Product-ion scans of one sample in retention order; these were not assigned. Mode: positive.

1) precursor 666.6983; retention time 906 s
Large (>33%):
666.691
Medium (8-33%):
196.079 / 209.111 / 313.193 / 336.196 / 358.225 / 447.289 / 453.286 / 466.314 / 467.313 / 496.325 / 546.361 / 558.993 / 589.886 / 598.901 / 612.424 / 620.389 / 636.765 / 652.434 / 663.181 / 663.443 / 663.478 / 663.680 / 663.721

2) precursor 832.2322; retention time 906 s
Large (>33%):
832.237
Medium (8-33%):
158.988 / 186.120 / 259.169 / 289.081 / 429.298 / 431.015 / 431.780 / 438.282 / 473.970 / 511.316 / 657.441 / 663.938 / 678.182 / 703.481 / 714.485 / 736.776 / 737.489 / 748.818 / 783.588 / 783.844 / 784.203 / 787.029 / 787.499 / 787.777 / 808.844 / 827.846 / 829.249

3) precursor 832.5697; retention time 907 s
Large (>33%):
832.569
Medium (8-33%):
117.962 / 301.198 / 460.795 / 722.037 / 787.755 / 807.511 / 813.546 / 826.540
Small (<8%):
129.099 / 366.998 / 517.822 / 518.342 / 526.334 / 540.352 / 554.850 / 628.425 / 685.489 / 699.693 / 751.248 / 765.074 / 778.865 / 779.320 / 806.200 / 808.569 / 829.231 / 830.728 / 831.020

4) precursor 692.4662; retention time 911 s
Large (>33%):
688.956 / 692.462
Medium (8-33%):
157.107 / 186.120 / 253.200 / 381.237 / 410.247 / 431.284 / 498.651 / 504.812 / 533.868 / 540.334 / 548.875 / 656.150 / 656.456 / 664.449 / 671.441 / 673.262 / 675.805 / 677.434 / 677.714 / 688.731 / 689.105 / 689.454 / 689.518 / 689.852 / 690.642

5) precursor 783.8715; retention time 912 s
Large (>33%):
783.872
Small (<8%):
117.093 / 184.075 / 313.702 / 389.252 / 409.268 / 438.782 / 447.292 / 496.854 / 525.340 / 554.881 / 582.877 / 583.396 / 679.797 / 692.266 / 713.970 / 736.027 / 738.999 / 739.522 / 740.511 / 740.575 / 740.986 / 744.506 / 764.183 / 779.711

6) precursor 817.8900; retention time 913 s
Large (>33%):
817.893
Medium (8-33%):
764.859 / 814.525
Small (<8%):
115.964 / 226.958 / 233.186 / 373.217 / 380.247 / 402.766 / 438.307 / 439.299 / 465.847 / 467.791 / 489.319 / 620.400 / 702.952 / 703.000 / 704.240 / 759.115 / 764.506 / 764.713 / 777.268 / 798.215 / 802.016 / 806.146 / 810.524 / 813.219 / 813.559

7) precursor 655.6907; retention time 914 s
Large (>33%):
655.688
Medium (8-33%):
117.962 / 176.086 / 214.919 / 347.203 / 417.272 / 429.287 / 446.280 / 446.793 / 454.253 / 474.309 / 475.300 / 475.811 / 486.777 / 487.357 / 490.301 / 504.330 / 511.826 / 530.921 / 538.020 / 591.391 / 591.977 / 595.731 / 597.880 / 599.370 / 635.266 / 641.421 / 652.670

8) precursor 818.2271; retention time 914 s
Large (>33%):
818.227
Medium (8-33%):
281.846 / 314.707 / 378.937 / 438.290 / 481.304 / 489.326 / 490.817 / 497.324 / 518.367 / 703.206 / 703.723 / 714.242 / 740.510 / 744.632 / 749.953 / 764.229 / 773.518 / 776.264 / 778.873 / 781.096 / 783.534 / 793.908 / 798.226 / 798.886 / 799.036 / 806.248 / 813.242

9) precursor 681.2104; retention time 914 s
Large (>33%):
423.238 / 666.691 / 666.942 / 677.711 / 677.960 / 678.701 / 681.210
Medium (8-33%):
179.110 / 226.943 / 324.111 / 325.223 / 381.226 / 409.272 / 431.292 / 437.270 / 438.307 / 496.832 / 591.900 / 641.627 / 666.431 / 677.448 / 677.759 / 678.194 / 678.946 / 679.028 / 679.335

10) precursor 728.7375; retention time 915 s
Large (>33%):
714.482 / 728.744
Medium (8-33%):
172.107 / 195.133 / 380.763 / 410.758 / 431.223 / 433.285 / 447.264 / 484.965 / 496.317 / 524.000 / 526.340 / 538.361 / 570.026 / 650.748 / 695.762 / 707.698 / 710.708 / 711.855 / 713.985 / 714.218 / 714.725 / 714.848 / 725.026 / 725.474 / 725.974 / 726.023

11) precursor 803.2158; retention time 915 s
Large (>33%):
803.218
Medium (8-33%):
115.073 / 232.047 / 322.214 / 380.735 / 409.261 / 438.287 / 466.822 / 505.349 / 540.340 / 546.878 / 687.273 / 710.719 / 713.768 / 725.487 / 765.261 / 765.543 / 770.491 / 783.533 / 783.871 / 784.516 / 784.560 / 786.747 / 787.226 / 795.545 / 798.911 / 799.895 / 801.046

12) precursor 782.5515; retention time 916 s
Large (>33%):
146.984 / 186.121 / 244.161 / 248.165 / 371.243 / 380.239 / 438.293 / 451.272 / 467.305 / 525.346 / 526.355 / 555.374 / 619.166 / 648.172 / 735.335 / 737.490 / 738.496 / 739.205 / 739.760 / 740.021 / 740.257 / 750.164 / 765.010 / 778.369 / 779.431 / 779.522 / 779.859 / 780.462

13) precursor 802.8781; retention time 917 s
Large (>33%):
802.881
Medium (8-33%):
783.524 / 783.869 / 784.216 / 787.262 / 798.868 / 799.533
Small (<8%):
117.093 / 496.835 / 502.026 / 502.655 / 531.296 / 538.334 / 621.407 / 629.435 / 703.463 / 703.965 / 712.949 / 724.640 / 726.849 / 728.277 / 762.290 / 765.532 / 784.576 / 787.545 / 788.013 / 799.204 / 801.225

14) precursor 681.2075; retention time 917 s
Large (>33%):
681.210
Medium (8-33%):
195.144 / 297.819 / 346.043 / 430.950 / 494.655 / 666.700 / 677.365 / 677.437 / 677.487 / 677.717 / 677.960 / 678.195
Small (<8%):
350.213 / 388.246 / 435.249 / 541.353 / 671.328 / 679.428 / 679.472

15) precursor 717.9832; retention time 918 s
Large (>33%):
703.222 / 714.480 / 717.974
Medium (8-33%):
186.121 / 195.003 / 301.185 / 322.973 / 425.949 / 432.285 / 435.939 / 447.289 / 482.304 / 552.346 / 555.367 / 582.380 / 650.916 / 660.277 / 677.732 / 691.987 / 699.715 / 701.680 / 702.964 / 703.457 / 714.222 / 714.265 / 714.728 / 714.958 / 716.466

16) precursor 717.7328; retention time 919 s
Large (>33%):
717.736
Medium (8-33%):
151.090 / 357.232 / 389.253 / 395.854 / 407.915 / 425.251 / 465.971 / 467.321 / 467.812 / 508.656 / 548.368 / 552.019 / 677.948 / 681.946 / 703.223 / 703.454 / 703.709 / 713.943 / 713.991 / 714.071 / 714.225 / 714.487 / 714.733 / 715.220 / 715.992 / 716.037

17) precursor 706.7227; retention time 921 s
Large (>33%):
703.475 / 703.721 / 706.732
Medium (8-33%):
196.141 / 208.131 / 305.880 / 329.696 / 343.195 / 347.225 / 365.217 / 412.268 / 437.257 / 449.262 / 496.814 / 513.651 / 520.312 / 657.942 / 678.225 / 691.936 / 692.972 / 699.463 / 699.995 / 702.976 / 703.217 / 703.877 / 703.958 / 704.009 / 704.478

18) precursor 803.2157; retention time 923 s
Large (>33%):
803.216
Medium (8-33%):
783.876 / 801.534
Small (<8%):
137.105 / 233.173 / 247.838 / 380.243 / 389.251 / 409.258 / 457.256 / 545.547 / 547.147 / 563.373 / 583.903 / 612.437 / 648.445 / 680.462 / 733.738 / 736.117 / 743.498 / 757.486 / 762.264 / 783.508 / 784.215 / 787.798 / 795.988 / 798.280 / 799.884

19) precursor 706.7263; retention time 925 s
Large (>33%):
703.222 / 703.480 / 706.726
Medium (8-33%):
206.141 / 305.191 / 393.237 / 395.755 / 402.926 / 412.272 / 423.063 / 487.977 / 488.663 / 497.830 / 538.224 / 546.362 / 648.077 / 656.443 / 670.221 / 691.957 / 692.212 / 702.467 / 702.752 / 702.936 / 703.634 / 703.724 / 703.973 / 704.011 / 704.225

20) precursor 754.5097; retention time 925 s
Large (>33%):
710.378 / 711.386 / 712.379 / 754.504
Medium (8-33%):
188.097 / 438.313 / 465.298 / 524.324 / 555.382 / 598.362 / 634.925 / 700.122 / 703.227 / 709.373 / 713.381 / 713.939 / 714.393 / 714.450 / 739.493 / 740.770 / 746.480 / 750.503 / 750.750 / 750.999 / 751.241 / 751.282 / 752.075 / 752.505

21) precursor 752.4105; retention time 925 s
Large (>33%):
709.381 / 710.382 / 711.380
Medium (8-33%):
412.272 / 712.387 / 713.379 / 750.152 / 750.742
Small (<8%):
243.155 / 357.217 / 396.255 / 425.933 / 439.253 / 446.284 / 449.954 / 533.345 / 534.840 / 554.369 / 563.360 / 597.394 / 667.997 / 697.481 / 710.062 / 731.983 / 736.743 / 739.898 / 749.826 / 750.418

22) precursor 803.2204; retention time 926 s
Large (>33%):
803.219
Small (<8%):
322.201 / 380.245 / 409.262 / 438.788 / 467.303 / 490.301 / 496.312 / 505.255 / 554.870 / 574.382 / 583.415 / 662.447 / 728.725 / 737.495 / 750.743 / 765.090 / 765.378 / 766.491 / 783.883 / 787.548 / 787.780 / 787.874 / 791.033 / 791.963 / 798.237 / 798.588 / 801.512

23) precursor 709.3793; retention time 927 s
Large (>33%):
706.473 / 706.969 / 707.228
Medium (8-33%):
186.126 / 314.216 / 322.204 / 345.215 / 412.260 / 475.944 / 496.654 / 503.307 / 528.667 / 580.374 / 583.903 / 617.405 / 629.091 / 681.214 / 692.214 / 692.719 / 694.472 / 695.489 / 704.953 / 705.952 / 706.206 / 706.720 / 707.482 / 707.635 / 707.721

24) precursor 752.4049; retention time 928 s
Large (>33%):
709.382 / 710.389 / 711.377
Medium (8-33%):
712.393 / 713.384 / 750.503
Small (<8%):
383.229 / 402.762 / 504.826 / 505.810 / 533.827 / 555.349 / 572.099 / 610.382 / 611.913 / 653.309 / 693.962 / 695.354 / 706.444 / 709.463 / 709.699 / 710.496 / 718.236 / 732.246 / 736.474 / 739.730 / 749.505 / 750.755

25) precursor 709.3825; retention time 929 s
Large (>33%):
706.471 / 706.731 / 706.976 / 707.220 / 707.477
Medium (8-33%):
160.034 / 331.168 / 351.212 / 389.245 / 402.015 / 429.295 / 488.341 / 525.354 / 543.365 / 614.066 / 656.431 / 691.956 / 692.240 / 692.471 / 692.699 / 693.412 / 706.026 / 706.148 / 706.264 / 706.811 / 706.912 / 707.592 / 707.736

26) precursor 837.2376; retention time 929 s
Large (>33%):
837.234
Medium (8-33%):
243.151 / 244.160 / 437.264 / 469.794 / 495.815 / 533.022 / 547.352 / 576.401 / 583.390 / 583.879 / 630.953 / 649.454 / 659.193 / 663.949 / 706.962 / 717.745 / 743.013 / 757.535 / 784.236 / 784.852 / 798.512 / 817.514 / 817.839 / 818.516 / 833.248 / 834.548 / 834.824

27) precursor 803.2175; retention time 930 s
Large (>33%):
803.218
Medium (8-33%):
115.077 / 801.521
Small (<8%):
117.084 / 244.152 / 351.225 / 380.825 / 438.297 / 439.306 / 467.812 / 472.143 / 525.344 / 563.371 / 583.383 / 718.518 / 738.533 / 739.496 / 762.759 / 783.553 / 786.985 / 787.739 / 794.271 / 796.564 / 796.646 / 798.992 / 799.518 / 800.599 / 801.566

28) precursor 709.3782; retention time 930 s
Large (>33%):
706.475 / 706.721 / 706.975 / 707.220 / 707.469
Medium (8-33%):
134.016 / 253.155 / 257.014 / 404.257 / 437.290 / 474.299 / 483.979 / 516.365 / 566.031 / 573.255 / 641.510 / 669.962 / 691.955 / 692.465 / 692.710 / 695.737 / 695.966 / 696.213 / 703.146 / 706.065 / 706.878 / 707.143 / 707.726

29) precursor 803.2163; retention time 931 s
Large (>33%):
803.216
Medium (8-33%):
801.559
Small (<8%):
209.800 / 247.835 / 380.248 / 438.292 / 439.294 / 466.787 / 496.340 / 496.830 / 641.298 / 641.928 / 675.914 / 701.511 / 711.461 / 739.902 / 761.500 / 762.478 / 765.496 / 766.032 / 776.246 / 783.900 / 798.096

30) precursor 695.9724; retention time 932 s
Large (>33%):
692.956 / 695.969
Medium (8-33%):
215.158 / 406.264 / 437.290 / 489.316 / 509.055 / 509.832 / 540.862 / 544.353 / 594.417 / 612.890 / 670.477 / 671.420 / 678.213 / 680.939 / 681.197 / 681.231 / 681.457 / 681.699 / 681.987 / 692.211 / 692.444 / 692.724 / 692.845 / 693.065 / 693.825

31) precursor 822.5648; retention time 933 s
Large (>33%):
822.561
Medium (8-33%):
115.077 / 327.236 / 343.161 / 371.254 / 438.290 / 516.325 / 525.372 / 552.964 / 728.986 / 739.881 / 779.800 / 780.033 / 780.283 / 780.539 / 788.991 / 798.557 / 798.866 / 801.772 / 802.166 / 802.289 / 802.861 / 802.903 / 803.225 / 803.555 / 803.862 / 805.309 / 818.243

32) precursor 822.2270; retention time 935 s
Large (>33%):
822.232
Medium (8-33%):
213.108 / 244.158 / 380.744 / 467.307 / 489.331 / 495.306 / 496.337 / 554.373 / 555.869 / 582.380 / 583.879 / 754.499 / 754.976 / 757.497 / 759.959 / 764.888 / 765.031 / 765.174 / 779.782 / 780.528 / 786.556 / 790.294 / 794.547 / 798.875 / 801.839 / 818.561 / 819.550

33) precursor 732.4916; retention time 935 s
Large (>33%):
732.496
Medium (8-33%):
147.101 / 177.112 / 201.131 / 243.130 / 273.179 / 293.712 / 365.224 / 426.906 / 438.277 / 464.310 / 526.367 / 554.369 / 642.434 / 666.973 / 670.462 / 685.459 / 687.430 / 691.935 / 691.988 / 708.461 / 718.218 / 719.266 / 725.439 / 727.429 / 728.745 / 729.497 / 729.694

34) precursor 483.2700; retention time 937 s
Large (>33%):
437.263 / 438.264
Medium (8-33%):
187.034 / 415.283 / 435.251 / 439.342 / 440.266
Small (<8%):
133.979 / 134.106 / 136.102 / 139.986 / 153.992 / 181.161 / 184.890 / 232.937 / 263.000 / 314.799 / 317.173 / 317.212 / 326.261 / 344.162 / 351.004 / 372.909 / 378.976 / 419.246 / 435.814 / 440.990 / 453.253

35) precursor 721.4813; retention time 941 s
Large (>33%):
717.985 / 718.485 / 721.487
Medium (8-33%):
177.112 / 332.190 / 371.231 / 388.730 / 403.753 / 423.754 / 461.291 / 482.290 / 525.331 / 555.864 / 561.711 / 584.398 / 586.387 / 632.934 / 685.719 / 698.941 / 706.458 / 706.758 / 706.947 / 707.946 / 714.570 / 718.027 / 718.721 / 718.779 / 719.044

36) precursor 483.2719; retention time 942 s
Large (>33%):
437.263
Medium (8-33%):
435.237 / 438.268 / 455.270
Small (<8%):
101.062 / 106.962 / 115.958 / 132.988 / 191.015 / 234.083 / 236.929 / 277.028 / 277.104 / 282.979 / 284.095 / 343.220 / 387.213 / 395.236 / 402.969 / 417.248 / 418.998 / 419.254 / 438.077 / 439.278 / 440.969 / 459.809 / 481.216 / 481.281

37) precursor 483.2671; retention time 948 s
Large (>33%):
437.263 / 438.265
Medium (8-33%):
117.967 / 395.256 / 419.254 / 435.252 / 437.099 / 466.324
Small (<8%):
133.979 / 182.895 / 196.127 / 197.081 / 242.144 / 280.904 / 299.116 / 323.259 / 339.136 / 345.240 / 345.917 / 367.178 / 383.947 / 438.344 / 438.681 / 439.277 / 440.710 / 456.287 / 481.360 / 481.570

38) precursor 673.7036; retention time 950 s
Large (>33%):
673.703
Medium (8-33%):
226.949 / 263.022 / 272.975 / 280.907 / 331.217 / 373.028 / 395.248 / 410.245 / 436.425 / 437.278 / 487.836 / 505.340 / 519.182 / 576.898 / 613.336 / 634.433 / 639.104 / 641.941 / 658.943 / 659.209 / 669.329 / 669.834 / 670.201 / 670.442 / 670.551 / 670.702 / 670.948

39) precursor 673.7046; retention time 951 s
Large (>33%):
673.700
Medium (8-33%):
194.961 / 232.126 / 247.823 / 262.829 / 279.176 / 294.211 / 375.173 / 414.242 / 437.258 / 444.285 / 472.213 / 499.190 / 537.176 / 540.363 / 548.014 / 577.697 / 583.408 / 612.410 / 659.372 / 662.330 / 667.369 / 669.956 / 670.189 / 670.201 / 670.266 / 670.429 / 671.839

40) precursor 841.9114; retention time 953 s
Large (>33%):
841.908
Medium (8-33%):
320.011 / 342.730 / 422.984 / 429.286 / 436.175 / 553.193 / 675.201 / 681.239 / 688.735 / 699.962 / 706.465 / 715.737 / 720.991 / 732.640 / 737.533 / 758.007 / 779.544 / 788.857 / 794.322 / 798.568 / 799.014 / 822.223 / 822.575 / 823.906 / 827.268 / 833.951 / 838.941

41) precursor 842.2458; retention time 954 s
Large (>33%):
837.916 / 842.253
Medium (8-33%):
115.965 / 117.097 / 118.978 / 158.979 / 182.917 / 187.977 / 198.823 / 322.208 / 351.183 / 425.756 / 522.216 / 537.199 / 573.243 / 590.951 / 611.411 / 721.510 / 724.233 / 747.251 / 758.336 / 805.789 / 818.244 / 822.227 / 822.885 / 822.926 / 823.215 / 838.809

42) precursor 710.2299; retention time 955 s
Large (>33%):
710.224
Medium (8-33%):
158.969 / 163.968 / 188.108 / 253.153 / 336.192 / 424.775 / 446.288 / 495.350 / 519.980 / 525.856 / 540.844 / 547.367 / 584.875 / 639.284 / 656.018 / 677.302 / 685.458 / 692.469 / 695.956 / 696.051 / 696.224 / 706.499 / 706.987 / 707.047 / 707.227 / 707.597 / 707.719

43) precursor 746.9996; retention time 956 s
Large (>33%):
743.750 / 747.009
Medium (8-33%):
115.074 / 149.131 / 419.247 / 424.274 / 437.260 / 467.799 / 475.987 / 512.821 / 525.345 / 652.694 / 708.778 / 710.740 / 721.477 / 724.993 / 725.830 / 728.486 / 728.749 / 729.491 / 730.513 / 731.977 / 733.237 / 737.144 / 739.036 / 743.214 / 743.515 / 745.174

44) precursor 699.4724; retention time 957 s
Large (>33%):
699.468
Medium (8-33%):
226.950 / 243.105 / 270.004 / 359.220 / 379.731 / 381.245 / 409.266 / 464.962 / 474.659 / 476.126 / 525.336 / 525.372 / 548.357 / 566.993 / 570.714 / 667.332 / 684.723 / 684.937 / 685.469 / 688.447 / 695.494 / 695.990 / 696.234 / 696.329 / 696.464 / 696.959 / 697.012

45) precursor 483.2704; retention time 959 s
Large (>33%):
437.265 / 438.269
Medium (8-33%):
435.248 / 435.286
Small (<8%):
135.009 / 142.938 / 184.893 / 196.024 / 214.091 / 215.074 / 226.958 / 270.001 / 279.758 / 283.285 / 299.220 / 313.166 / 334.105 / 342.197 / 382.292 / 398.973 / 417.221 / 422.269 / 436.256 / 438.320 / 439.217 / 456.305 / 459.960 / 481.536

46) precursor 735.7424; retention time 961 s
Large (>33%):
735.751
Medium (8-33%):
184.982 / 226.951 / 243.947 / 273.192 / 515.980 / 533.652 / 554.884 / 566.576 / 603.391 / 623.999 / 627.444 / 642.781 / 658.089 / 662.954 / 681.925 / 719.585 / 720.963 / 721.003 / 721.113 / 722.247 / 729.485 / 731.765 / 731.983 / 732.662 / 732.986 / 733.075 / 733.238

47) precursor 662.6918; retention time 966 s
Large (>33%):
662.702
Medium (8-33%):
158.960 / 184.987 / 254.989 / 255.056 / 380.236 / 389.827 / 393.269 / 396.936 / 410.975 / 438.292 / 454.219 / 455.930 / 460.296 / 489.803 / 489.842 / 493.337 / 496.346 / 518.325 / 547.346 / 550.131 / 554.889 / 612.893 / 634.438 / 648.359 / 656.860 / 658.938 / 660.763

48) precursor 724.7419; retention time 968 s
Large (>33%):
721.500 / 724.741
Medium (8-33%):
266.182 / 323.187 / 370.224 / 390.719 / 402.271 / 426.216 / 438.298 / 465.945 / 493.315 / 554.354 / 629.085 / 642.424 / 657.141 / 657.773 / 659.101 / 660.768 / 669.689 / 671.460 / 684.959 / 710.477 / 720.972 / 721.677 / 721.742 / 722.208 / 722.713 / 723.141

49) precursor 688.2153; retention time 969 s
Large (>33%):
688.217
Medium (8-33%):
117.090 / 117.958 / 166.124 / 195.004 / 226.959 / 269.118 / 347.225 / 398.869 / 425.928 / 435.315 / 449.978 / 511.321 / 551.364 / 553.352 / 576.883 / 611.902 / 648.450 / 669.730 / 670.204 / 671.142 / 673.451 / 673.784 / 674.213 / 684.702 / 685.225 / 685.464 / 685.709

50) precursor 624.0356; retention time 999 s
Large (>33%):
622.029
Medium (8-33%):
540.007
Small (<8%):
393.969 / 415.975 / 455.985 / 475.992 / 477.989 / 541.007 / 558.016 / 624.035

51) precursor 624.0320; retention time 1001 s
Large (>33%):
622.029
Medium (8-33%):
540.005
Small (<8%):
393.967 / 413.977 / 455.985 / 475.993 / 477.991 / 558.016 / 624.032

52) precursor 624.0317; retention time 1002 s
Large (>33%):
622.029
Medium (8-33%):
540.005
Small (<8%):
331.953 / 393.970 / 413.973 / 415.975 / 455.988 / 475.992 / 477.990 / 541.002 / 558.015 / 624.031

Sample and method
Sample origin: Mus musculus
MS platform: maXis
Preparation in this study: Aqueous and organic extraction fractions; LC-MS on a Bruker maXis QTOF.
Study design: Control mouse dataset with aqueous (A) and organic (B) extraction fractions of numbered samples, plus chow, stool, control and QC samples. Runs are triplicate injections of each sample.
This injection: extract: aqueous
Title: Mouse dataset
Keywords: Mouse
